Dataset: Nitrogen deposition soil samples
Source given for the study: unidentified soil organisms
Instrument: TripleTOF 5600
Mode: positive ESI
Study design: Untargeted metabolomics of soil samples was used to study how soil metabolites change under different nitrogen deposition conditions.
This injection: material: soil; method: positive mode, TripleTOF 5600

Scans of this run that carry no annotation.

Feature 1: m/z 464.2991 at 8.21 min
n,ProductMz,rel_int
1,81.0724,114
2,97.1047,125
3,105.0727,130
4,107.0497,435
5,119.0835,414
6,133.0641,775
7,135.0924,98
8,147.0818,713
9,163.0773,108
10,171.1314,55
11,181.0847,653
12,214.2487,185
13,223.0619,189
14,382.4417,660
15,405.2146,170
16,447.2673,268
17,464.2964,1000

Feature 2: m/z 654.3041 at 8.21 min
n,ProductMz,rel_int
1,91.0580,42
2,133.0639,73
3,145.0685,76
4,147.0811,71
5,159.0777,37
6,163.0778,242
7,207.2100,42
8,239.1037,105
9,319.1342,35
10,325.1418,105
11,365.3077,56
12,401.3513,78
13,575.3956,163
14,575.4241,70
15,613.4164,48
16,619.4680,109
17,637.4189,74
18,654.3074,1000

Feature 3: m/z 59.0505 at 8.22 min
n,ProductMz,rel_int
1,41.0406,23
2,42.0145,150
3,42.0204,55
4,43.0206,1000
5,44.0291,20
6,59.0514,31

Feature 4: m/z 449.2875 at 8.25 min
n,ProductMz,rel_int
1,79.0555,49
2,163.0765,70
3,167.0332,141
4,195.0327,76
5,261.1529,618
6,329.2005,99
7,414.3260,1000

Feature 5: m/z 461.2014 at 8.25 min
n,ProductMz,rel_int
1,69.0660,138
2,69.0718,160
3,93.0722,53
4,97.0654,272
5,98.9731,55
6,165.0866,213
7,203.0200,590
8,233.0308,253
9,275.0721,686
10,289.0945,282
11,333.0442,1000
12,375.0859,855
13,375.1086,214
14,382.2831,324
15,382.2946,540
16,447.1298,117

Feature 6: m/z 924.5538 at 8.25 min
n,ProductMz,rel_int
1,60.0841,14
2,302.2339,9
3,355.1945,33
4,469.2440,16
5,903.4003,160
6,903.4343,190
7,903.4797,38
8,903.5110,30
9,924.5521,1000

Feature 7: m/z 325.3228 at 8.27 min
n,ProductMz,rel_int
1,46.0690,1000
2,79.0562,160
3,81.0700,32
4,95.0867,263

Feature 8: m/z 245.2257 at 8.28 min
n,ProductMz,rel_int
1,67.0561,552
2,77.0390,261
3,79.0551,825
4,81.0697,553
5,91.0539,1000
6,93.0700,559
7,95.0853,530
8,105.0704,655
9,107.0859,473
10,109.1004,293
11,119.0841,488
12,121.1016,319
13,133.1009,687
14,147.1159,458
15,161.1296,624
16,175.1463,256
17,189.1641,218
18,245.2227,755

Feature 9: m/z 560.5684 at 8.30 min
n,ProductMz,rel_int
1,81.0716,83
2,83.0872,46
3,95.0868,100
4,97.1021,43
5,109.1024,83
6,121.1022,45
7,123.1177,52
8,135.1176,39
9,149.1336,45
10,161.1337,37
11,163.1490,37
12,165.1648,36
13,245.2276,112
14,246.2308,167
15,263.2385,213
16,264.2407,1000
17,280.2647,186
18,281.2673,677

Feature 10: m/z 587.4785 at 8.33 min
n,ProductMz,rel_int
1,95.0854,75
2,155.9989,96
3,156.1357,72
4,157.0033,144
5,170.0164,50
6,184.0286,78
7,207.1064,83
8,220.2149,86
9,240.0767,60
10,240.0942,209
11,262.2332,93
12,263.2417,125
13,292.2527,66
14,302.2549,100
15,307.7259,101
16,308.2501,135
17,337.1966,1000
18,447.8544,163

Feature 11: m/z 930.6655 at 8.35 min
n,ProductMz,rel_int
1,170.0045,55
2,184.0257,76
3,198.0391,30
4,210.0417,31
5,224.0567,53
6,233.0841,32
7,252.0825,22
8,280.2606,12
9,334.1722,26
10,336.1803,1000
11,370.1619,122
12,370.2307,54
13,371.1543,88
14,371.1662,27
15,371.1880,27
16,372.1594,623
17,651.4194,727
18,651.4883,18

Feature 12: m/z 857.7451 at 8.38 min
n,ProductMz,rel_int
1,298.3065,13
2,299.2361,990
3,299.7418,175
4,300.2386,17
5,384.3254,68
6,438.8642,1000
7,439.3396,21
8,439.3628,258
9,439.3742,51
10,578.3893,24
11,578.4875,847
12,578.9894,195
13,579.0247,12
14,579.2559,47
15,718.6384,26

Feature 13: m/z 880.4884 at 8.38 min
n,ProductMz,rel_int
1,85.0646,58
2,127.0399,34
3,171.1367,59
4,173.1556,46
5,227.1291,113
6,229.1405,72
7,302.2420,230
8,341.1911,46
9,371.1785,29
10,467.2302,33
11,469.2350,87
12,469.2482,120
13,485.2346,44
14,503.2397,90
15,601.2614,25
16,713.3680,40
17,845.5540,29
18,880.4882,1000

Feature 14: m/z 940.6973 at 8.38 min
n,ProductMz,rel_int
1,214.0730,55
2,240.0883,127
3,333.1822,69
4,334.1768,184
5,335.1677,23
6,335.1936,69
7,336.1855,1000
8,380.1795,74
9,382.1849,761
10,615.4368,234
11,615.4522,62
12,643.3824,64
13,660.4689,162
14,661.4632,194

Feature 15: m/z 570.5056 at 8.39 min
n,ProductMz,rel_int
1,55.0566,19
2,107.0503,54
3,133.0637,45
4,181.0854,53
5,220.1584,19
6,223.1454,39
7,291.2492,1000
8,291.2723,68
9,291.7498,389
10,300.2522,23
11,302.2367,315
12,303.2381,23
13,430.8736,162
14,430.8835,351
15,431.3798,460
16,440.3853,273
17,553.4466,61
18,570.4985,419

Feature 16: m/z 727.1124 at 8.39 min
n,ProductMz,rel_int
1,149.1274,48
2,150.1035,48
3,240.0888,167
4,245.2169,122
5,263.2349,95
6,279.2539,33
7,279.2639,98
8,280.2573,65
9,307.7182,137
10,336.1805,71
11,337.1895,1000
12,447.8477,700
13,587.4627,47
14,588.0071,47

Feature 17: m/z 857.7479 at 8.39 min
n,ProductMz,rel_int
1,109.1030,11
2,299.2355,942
3,299.7390,251
4,438.8647,1000
5,439.3639,292
6,439.4017,32
7,578.4861,471
8,578.9659,12
9,579.0051,124
10,579.2889,12
11,579.4946,25
12,718.1169,28

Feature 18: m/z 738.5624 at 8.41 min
n,ProductMz,rel_int
1,149.1357,40
2,191.1056,83
3,245.1854,40
4,263.2389,50
5,280.2671,43
6,302.2466,48
7,315.2315,1000
8,333.2453,511
9,351.3574,82
10,369.1475,53
11,423.3078,45
12,423.3582,113
13,441.3361,69
14,459.3113,176
15,459.3397,47
16,541.4032,85
17,685.4463,72
18,703.5621,68

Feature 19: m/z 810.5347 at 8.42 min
n,ProductMz,rel_int
1,119.0852,239
2,119.0961,62
3,133.0654,72
4,181.1046,46
5,263.1310,165
6,263.2299,37
7,397.1992,473
8,531.2784,1000
9,531.3538,78
10,532.2755,78
11,721.5555,30
12,757.4737,93
13,810.5272,145

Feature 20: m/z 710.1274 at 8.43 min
n,ProductMz,rel_int
1,291.2475,645
2,291.7487,242
3,300.2538,287
4,302.2349,123
5,376.2845,69
6,413.3194,72
7,430.8713,344
8,430.8891,184
9,431.2588,74
10,431.3013,123
11,431.3109,74
12,431.3761,221
13,439.8775,211
14,570.4979,1000
15,571.0009,692
16,571.0168,141
17,630.3545,59
18,693.5475,187

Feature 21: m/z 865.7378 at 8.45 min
n,ProductMz,rel_int
1,161.1352,33
2,245.2207,41
3,306.7308,125
4,307.2245,1000
5,307.7297,332
6,334.1808,24
7,446.3541,83
8,446.8529,496
9,447.3437,55
10,447.8413,28
11,551.3317,61
12,585.9793,126
13,586.4746,379
14,586.5002,32
15,586.9531,47
16,586.9805,79
17,587.0021,63
18,587.4881,63

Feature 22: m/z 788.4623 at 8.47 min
n,ProductMz,rel_int
1,85.0294,61
2,97.1047,33
3,127.0386,44
4,145.0486,177
5,411.3119,554
6,429.3229,1000
7,509.1964,38
8,509.3127,50
9,509.3308,38
10,573.3524,53
11,609.3739,68
12,609.3956,41
13,609.4078,68
14,735.5034,113
15,753.5590,30
16,770.5352,31
17,771.5491,46
18,788.4675,93

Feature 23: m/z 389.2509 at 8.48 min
n,ProductMz,rel_int
1,77.0420,27
2,81.0730,56
3,93.0686,60
4,105.0690,32
5,143.0915,55
6,163.0855,20
7,167.0852,20
8,199.0725,163
9,225.0954,69
10,239.1093,24
11,307.1540,27
12,333.1907,113
13,356.0751,87
14,389.2456,1000

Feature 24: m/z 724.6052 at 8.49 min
n,ProductMz,rel_int
1,95.0863,12
2,121.1013,11
3,167.1503,14
4,245.2264,33
5,263.2387,71
6,280.2613,100
7,289.2903,18
8,307.3002,23
9,335.2966,39
10,353.3031,99
11,409.3307,474
12,427.3412,1000
13,445.3254,12
14,445.3469,35
15,653.4974,11
16,689.4744,11
17,706.5557,14
18,724.5989,297

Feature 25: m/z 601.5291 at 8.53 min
n,ProductMz,rel_int
1,81.0720,19
2,95.0859,15
3,97.0613,15
4,109.0980,16
5,123.1187,32
6,133.1012,23
7,161.1333,17
8,179.1402,55
9,221.1510,43
10,245.2230,51
11,263.2373,81
12,280.2599,63
13,294.1667,21
14,305.2461,1000
15,322.2742,728
16,565.4471,18
17,583.3472,18
18,583.4648,24

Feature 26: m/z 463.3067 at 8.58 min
n,ProductMz,rel_int
1,117.0340,30
2,145.0284,281
3,165.0901,211
4,177.0562,1000
5,195.0366,115
6,355.2250,52
7,410.3341,278
8,428.3366,340
9,446.2715,116

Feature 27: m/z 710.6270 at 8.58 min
n,ProductMz,rel_int
1,85.1007,14
2,109.1005,21
3,139.1111,12
4,151.1496,19
5,175.1439,20
6,193.1525,14
7,245.2258,48
8,263.2421,25
9,280.2562,13
10,280.2723,26
11,321.3149,64
12,339.3398,84
13,395.3480,116
14,413.3595,1000
15,693.5045,54
16,693.5491,27

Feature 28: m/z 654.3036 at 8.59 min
n,ProductMz,rel_int
1,105.0633,41
2,107.0475,68
3,121.0665,50
4,133.0655,151
5,145.0645,30
6,147.0823,73
7,159.0808,38
8,163.0764,198
9,171.0848,40
10,189.0911,55
11,201.0963,57
12,259.2063,49
13,268.2641,50
14,307.1317,53
15,325.1388,109
16,569.3997,96
17,569.4106,72
18,654.3109,1000

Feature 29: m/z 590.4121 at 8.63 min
n,ProductMz,rel_int
1,93.0662,85
2,95.0868,43
3,102.1251,44
4,111.0414,116
5,133.0882,76
6,139.1163,104
7,161.1322,84
8,173.0829,159
9,177.1198,176
10,247.2055,208
11,291.2289,113
12,334.2359,181
13,572.4365,527
14,573.2900,1000
15,573.3185,158
16,573.3699,105
17,573.4066,316
18,590.4170,695

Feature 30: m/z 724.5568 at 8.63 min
n,ProductMz,rel_int
1,105.0700,102
2,327.2228,179
3,381.3655,65
4,381.3913,1000
5,665.6339,85
6,665.6521,170
7,671.5284,342
8,678.3940,172
9,689.5069,87
10,689.5588,260
11,707.4994,264

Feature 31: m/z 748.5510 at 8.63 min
n,ProductMz,rel_int
1,337.2476,43
2,395.1849,440
3,459.3171,150
4,596.4177,171
5,667.6105,241
6,703.6407,371
7,712.5690,187
8,713.4545,436
9,713.4868,561
10,713.5327,187
11,724.5908,1000
12,724.6176,125

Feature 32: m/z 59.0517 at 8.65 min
n,ProductMz,rel_int
1,41.0383,28
2,41.0417,47
3,42.0117,96
4,42.0171,142
5,43.0209,1000
6,44.0282,71
7,44.9992,20

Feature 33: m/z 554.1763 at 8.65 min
n,ProductMz,rel_int
1,73.0472,113
2,207.0314,192
3,223.0626,462
4,250.9817,21
5,251.2030,16
6,265.0239,34
7,266.9989,333
8,281.0506,418
9,297.0785,54
10,297.0965,16
11,341.0054,16
12,341.0216,33
13,353.9536,13
14,355.0661,1000
15,371.0982,721
16,415.0392,44
17,429.0949,23
18,445.1151,20

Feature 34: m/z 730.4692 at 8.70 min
n,ProductMz,rel_int
1,105.0672,26
2,145.0663,40
3,163.0753,29
4,177.0862,48
5,201.1682,32
6,203.1811,32
7,256.2611,1000
8,307.1380,30
9,325.3459,20
10,343.3506,21
11,439.3069,53
12,439.3553,23
13,457.3645,185
14,474.2060,49
15,475.3093,97
16,475.3848,61
17,521.3452,51
18,730.4700,226

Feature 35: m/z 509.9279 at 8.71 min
n,ProductMz,rel_int
1,57.0380,69
2,88.0779,43
3,107.0473,319
4,121.0652,25
5,133.0629,237
6,145.0641,96
7,151.1459,28
8,159.0779,115
9,163.0771,204
10,256.2641,1000
11,325.1433,330

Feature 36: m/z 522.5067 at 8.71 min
n,ProductMz,rel_int
1,97.0996,37
2,98.9834,37
3,189.1569,103
4,239.1439,29
5,256.2629,315
6,267.2445,582
7,267.7456,184
8,394.8727,1000
9,395.3717,186
10,395.3866,56
11,403.8774,301
12,404.3830,226
13,461.3971,161
14,522.5133,878

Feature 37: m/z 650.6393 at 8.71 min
n,ProductMz,rel_int
1,57.0692,27
2,267.2383,29
3,267.2498,116
4,267.7505,87
5,321.2318,43
6,377.3235,69
7,394.8676,330
8,395.1799,469
9,395.3777,916
10,395.8718,94
11,403.8834,286
12,404.3835,238
13,522.4995,244
14,523.0068,1000
15,523.5106,405

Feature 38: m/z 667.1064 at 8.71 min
n,ProductMz,rel_int
1,256.2642,1000
2,257.2656,138
3,276.2539,104
4,312.1793,83
5,395.3821,328
6,403.8778,95
7,404.3832,95
8,411.3596,127
9,411.8522,997
10,412.3476,334
11,420.8876,113
12,522.9896,108
13,539.4808,691
14,539.9772,91
15,539.9965,109
16,567.4310,931
17,568.4395,187
18,585.4354,266

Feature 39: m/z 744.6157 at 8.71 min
n,ProductMz,rel_int
1,137.1297,60
2,177.0617,68
3,217.1536,100
4,248.1731,53
5,256.2603,1000
6,273.1848,56
7,297.2575,58
8,407.3055,34
9,407.3322,308
10,407.3539,103
11,425.3496,523
12,453.3456,108
13,471.3468,37
14,471.3617,221
15,489.2548,113
16,709.5386,90
17,709.5687,90
18,726.4939,183

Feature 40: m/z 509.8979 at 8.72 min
n,ProductMz,rel_int
1,80.0488,30
2,105.0706,60
3,107.0509,26
4,133.0645,53
5,145.0661,120
6,163.0744,101
7,171.0779,33
8,181.0862,23
9,256.2635,1000

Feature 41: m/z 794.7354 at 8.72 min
n,ProductMz,rel_int
1,158.0110,28
2,256.2633,742
3,257.2641,98
4,410.8496,85
5,411.3549,114
6,411.8513,355
7,412.3540,133
8,420.8543,45
9,421.3551,31
10,538.9826,64
11,539.3549,36
12,539.4778,1000
13,539.9789,436
14,540.4818,27
15,567.4373,522
16,568.4445,86
17,569.4426,32
18,759.4857,26

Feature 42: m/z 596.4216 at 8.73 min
n,ProductMz,rel_int
1,83.0885,23
2,117.0355,41
3,145.0288,105
4,145.0631,45
5,177.0553,1000
6,256.2643,447
7,282.2822,42
8,323.2842,67
9,341.0886,184
10,341.1062,127
11,561.3533,59
12,561.3712,383
13,561.3917,104
14,578.5300,90
15,596.4279,137

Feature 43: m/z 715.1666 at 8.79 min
n,ProductMz,rel_int
1,80.0495,52
2,147.0790,85
3,223.1336,104
4,293.2640,279
5,433.8995,582
6,434.2590,48
7,434.4077,97
8,574.5313,1000
9,574.5565,112
10,575.0347,363

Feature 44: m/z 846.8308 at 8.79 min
n,ProductMz,rel_int
1,109.1002,14
2,151.1472,20
3,163.1457,21
4,247.2429,73
5,248.2552,24
6,265.2549,94
7,266.2581,45
8,282.2799,1000
9,283.2817,575
10,284.2845,122
11,563.5477,60
12,563.5729,34
13,564.5504,208
14,564.5750,18
15,564.6052,21
16,565.5432,118
17,565.5640,82
18,565.5839,42

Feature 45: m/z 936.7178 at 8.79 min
n,ProductMz,rel_int
1,170.0125,34
2,184.0250,18
3,198.0431,51
4,226.0663,39
5,282.2752,66
6,304.2623,680
7,337.1371,48
8,338.1974,961
9,374.1593,82
10,374.1877,126
11,563.5519,15
12,637.4390,33
13,655.4394,1000
14,655.4988,33
15,865.6483,19

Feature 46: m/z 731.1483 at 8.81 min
n,ProductMz,rel_int
1,149.1324,50
2,282.2706,138
3,308.7427,108
4,309.2410,753
5,309.7397,595
6,336.1900,113
7,449.3660,304
8,449.8761,1000
9,450.2552,174
10,450.2837,43
11,450.3751,544
12,678.4973,107

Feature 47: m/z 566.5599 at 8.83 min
n,ProductMz,rel_int
1,69.0715,29
2,83.0864,38
3,95.0864,27
4,97.1020,47
5,98.1057,28
6,114.0916,25
7,136.1210,31
8,247.2409,56
9,248.2460,122
10,249.2486,78
11,265.2541,50
12,266.2553,84
13,267.2593,95
14,268.2614,32
15,282.2791,133
16,283.2830,462
17,284.2854,1000
18,285.2882,344

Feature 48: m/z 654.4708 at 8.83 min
n,ProductMz,rel_int
1,97.1018,84
2,105.0689,117
3,107.0504,138
4,133.0655,344
5,147.0814,299
6,163.0745,218
7,181.0863,204
8,189.0939,79
9,207.1035,171
10,247.2408,149
11,267.1535,78
12,282.2805,1000
13,283.2779,145
14,284.2820,128
15,310.3255,101
16,331.1547,103
17,373.1836,110
18,373.1991,129

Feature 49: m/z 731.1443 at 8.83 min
n,ProductMz,rel_int
1,97.0981,48
2,282.2817,204
3,308.7437,492
4,309.2385,1000
5,309.7390,193
6,336.2159,134
7,338.2039,89
8,449.8765,976
9,450.2628,155
10,450.2792,77
11,450.3713,361
12,590.5142,89

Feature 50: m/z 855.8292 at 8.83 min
n,ProductMz,rel_int
1,293.2622,119
2,309.2342,18
3,433.8963,551
4,434.3962,188
5,442.8889,49
6,443.3973,28
7,538.4310,31
8,574.5332,1000
9,575.0333,544
10,575.5402,16

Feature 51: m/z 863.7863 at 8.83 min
n,ProductMz,rel_int
1,282.2977,34
2,293.2587,116
3,301.2530,527
4,301.7669,47
5,302.2730,83
6,433.8855,198
7,433.9104,161
8,434.4062,42
9,434.9158,42
10,441.8868,1000
11,442.3828,157
12,442.4068,86
13,442.9033,157
14,574.5305,260
15,575.0422,33
16,582.5261,366
17,583.0300,270
18,723.1771,55

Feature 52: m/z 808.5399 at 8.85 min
n,ProductMz,rel_int
1,139.1420,69
2,211.0945,206
3,229.1071,178
4,282.2849,66
5,295.2522,84
6,337.3485,717
7,347.3433,100
8,365.3383,309
9,382.3126,67
10,383.3449,86
11,384.3242,374
12,491.3664,65
13,509.3980,66
14,593.4236,227
15,611.4265,351
16,611.4543,1000
17,755.5512,81
18,791.5364,83

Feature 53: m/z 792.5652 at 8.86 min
n,ProductMz,rel_int
1,247.2423,37
2,265.2494,19
3,339.2916,926
4,475.2890,466
5,493.2892,171
6,493.3079,185
7,511.2757,108
8,603.5373,438
9,739.5936,1000
10,774.4661,132

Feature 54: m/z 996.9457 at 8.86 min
n,ProductMz,rel_int
1,282.2876,49
2,339.2938,160
3,433.8965,271
4,434.3953,151
5,574.5340,861
6,575.0438,1000
7,575.5293,208
8,979.6479,68
9,980.6747,136

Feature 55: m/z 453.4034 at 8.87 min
n,ProductMz,rel_int
1,67.0547,11
2,95.0798,54
3,109.1000,354
4,119.0875,15
5,133.0881,16
6,155.1060,1000
7,172.1349,718
8,282.2722,70

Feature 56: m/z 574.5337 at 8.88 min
n,ProductMz,rel_int
1,105.0699,31
2,173.0791,118
3,293.2632,1000
4,293.7644,514
5,302.2703,156
6,302.7765,156
7,304.2478,418
8,433.8981,812
9,433.9187,500
10,434.4057,375
11,442.9023,252

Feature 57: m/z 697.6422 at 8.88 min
n,ProductMz,rel_int
1,100.1138,174
2,114.0896,151
3,117.1373,58
4,309.2808,118
5,364.3611,103
6,379.3710,196
7,381.3818,537
8,397.3702,161
9,397.3943,107
10,416.3398,110
11,519.4861,92
12,643.5829,137
13,643.6203,733
14,661.6179,1000
15,661.6473,604
16,661.6826,69
17,679.6310,421
18,697.6408,213

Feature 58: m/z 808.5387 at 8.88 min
n,ProductMz,rel_int
1,85.0668,130
2,111.1217,124
3,137.1339,247
4,211.1024,493
5,282.2806,158
6,319.3407,42
7,337.3508,921
8,347.3364,394
9,365.3469,448
10,381.3853,275
11,593.4366,1000
12,611.4349,408
13,611.4496,989
14,611.4724,349

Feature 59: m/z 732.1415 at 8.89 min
n,ProductMz,rel_int
1,247.2468,140
2,282.2784,449
3,309.2427,217
4,309.7435,244
5,310.2397,183
6,336.2140,181
7,338.1984,728
8,339.2064,1000
9,433.3118,124
10,449.8811,126
11,450.3857,126
12,450.8733,914
13,451.3194,620
14,451.3756,504
15,591.5093,770
16,592.0107,554
17,592.5157,241
18,619.4674,591

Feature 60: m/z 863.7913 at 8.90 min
n,ProductMz,rel_int
1,133.1012,17
2,282.2834,13
3,301.2525,965
4,301.7542,92
5,310.2587,27
6,441.8852,1000
7,442.3895,337
8,582.3987,24
9,582.4896,12
10,582.5201,605
11,583.0161,188
12,583.0359,30
13,583.0577,30
14,723.1404,81
15,723.6653,54

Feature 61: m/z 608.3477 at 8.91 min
n,ProductMz,rel_int
1,46.0670,147
2,46.0741,23
3,83.0841,16
4,98.9846,189
5,107.0891,18
6,109.0972,90
7,174.9937,229
8,229.1009,52
9,250.9963,137
10,282.2788,262
11,295.2573,59
12,309.2358,152
13,327.0020,156
14,327.0784,1000
15,327.3264,78
16,327.3391,342

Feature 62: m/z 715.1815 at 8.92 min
n,ProductMz,rel_int
1,147.0822,54
2,181.0846,85
3,282.2728,56
4,283.2822,89
5,293.2634,599
6,293.7636,189
7,302.2667,106
8,304.2564,72
9,433.3139,63
10,433.8971,617
11,434.3990,370
12,442.9024,153
13,443.4044,157
14,574.5303,1000
15,575.0322,644
16,575.5365,53
17,697.4917,51
18,697.5551,88

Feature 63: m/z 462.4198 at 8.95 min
n,ProductMz,rel_int
1,55.0603,47
2,69.0727,70
3,83.0853,96
4,85.0981,136
5,91.0515,20
6,107.0824,197
7,111.0778,22
8,121.0639,70
9,121.1059,70
10,125.1290,106
11,135.1145,74
12,177.1705,84
13,194.1138,59
14,241.2162,164
15,293.2584,72
16,341.0089,117
17,409.3755,43
18,427.3755,1000

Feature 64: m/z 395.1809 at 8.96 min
n,ProductMz,rel_int
1,57.0728,22
2,69.0713,34
3,81.0690,8
4,83.0838,37
5,114.0926,263
6,114.1275,25
7,125.1355,10
8,377.3013,45
9,377.3382,69
10,395.1763,1000

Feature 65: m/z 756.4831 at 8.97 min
n,ProductMz,rel_int
1,133.0638,116
2,145.0644,65
3,163.0773,97
4,247.2469,128
5,265.2443,93
6,282.2794,1000
7,304.2591,180
8,362.1960,129
9,439.3643,80
10,457.3578,105
11,457.3922,81
12,474.3032,95
13,475.3150,113
14,703.5731,115
15,721.5905,88
16,738.5580,59
17,738.6172,111
18,756.4791,149

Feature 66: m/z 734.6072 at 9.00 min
n,ProductMz,rel_int
1,282.2816,490
2,349.2717,108
3,384.3244,339
4,401.3542,231
5,417.3498,363
6,425.3357,79
7,427.3462,219
8,435.3188,201
9,435.3828,100
10,453.3380,82
11,626.5457,241
12,663.5594,444
13,663.5931,445
14,681.5961,1000
15,699.6174,267
16,716.6071,116
17,717.6075,821
18,734.6044,156

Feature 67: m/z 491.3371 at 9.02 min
n,ProductMz,rel_int
1,95.0867,34
2,109.1033,32
3,121.0992,33
4,163.0731,33
5,250.0623,109
6,306.1289,136
7,318.3100,31
8,362.1872,463
9,364.3296,103
10,381.3446,42
11,382.3441,85
12,400.3508,43
13,418.2498,422
14,438.3441,59
15,438.3689,432
16,438.4102,64
17,456.3748,1000
18,474.3101,304

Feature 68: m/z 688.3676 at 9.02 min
n,ProductMz,rel_int
1,105.0698,738
2,253.1252,100
3,271.1361,122
4,285.1708,234
5,370.3243,94
6,384.3134,95
7,385.3292,100
8,395.2001,97
9,413.2122,104
10,431.2255,645
11,483.1902,92
12,511.2473,115
13,549.2645,265
14,551.2788,174
15,652.5684,188
16,652.5905,159
17,670.6058,235
18,671.3356,1000

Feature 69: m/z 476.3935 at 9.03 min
n,ProductMz,rel_int
1,95.0878,89
2,97.1028,60
3,109.1007,69
4,111.1187,80
5,116.9703,191
6,121.1028,56
7,195.0371,551
8,205.1891,58
9,307.3002,240
10,335.2987,112
11,353.3090,115
12,367.3181,78
13,409.3365,247
14,423.3748,209
15,427.3540,105
16,441.3195,64
17,441.3612,1000
18,476.3937,177

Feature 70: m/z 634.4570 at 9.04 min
n,ProductMz,rel_int
1,81.0668,72
2,159.1138,100
3,191.1097,28
4,270.2777,489
5,353.1367,187
6,353.2648,150
7,356.2710,150
8,365.3053,304
9,599.4128,219
10,616.4729,49
11,617.4043,99
12,634.4540,1000

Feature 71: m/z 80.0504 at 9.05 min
n,ProductMz,rel_int
1,49.0096,6
2,50.0182,11
3,51.0247,89
4,52.0315,7
5,53.0399,255
6,62.0154,5
7,78.0352,104
8,80.0499,1000

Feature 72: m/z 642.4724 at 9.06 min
n,ProductMz,rel_int
1,81.0700,30
2,97.1019,33
3,107.0510,105
4,107.0854,70
5,111.0796,143
6,137.1309,159
7,187.1520,139
8,219.2122,150
9,267.1965,166
10,270.2829,1000
11,282.2719,171
12,373.2512,261
13,413.3271,275
14,427.3378,70
15,589.4980,246
16,606.4927,333
17,607.4584,250
18,607.4870,334

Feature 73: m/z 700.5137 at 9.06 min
n,ProductMz,rel_int
1,105.0689,33
2,187.1456,40
3,256.2619,37
4,382.3115,72
5,383.3127,90
6,384.3161,90
7,385.3278,193
8,399.3383,126
9,400.3386,187
10,401.3510,176
11,402.3569,77
12,629.4767,70
13,664.5819,1000
14,665.5421,73
15,665.5948,170
16,682.5702,40
17,682.5904,164
18,700.5201,162

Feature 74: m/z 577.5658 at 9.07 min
n,ProductMz,rel_int
1,81.0712,49
2,83.0888,37
3,95.0845,47
4,97.1022,47
5,109.1010,43
6,135.1144,42
7,142.1240,43
8,149.1303,56
9,247.2459,105
10,265.2509,56
11,270.2822,285
12,279.2710,78
13,282.2790,1000
14,291.2683,112
15,296.2966,378
16,308.2950,60
17,397.3481,468
18,415.3588,87
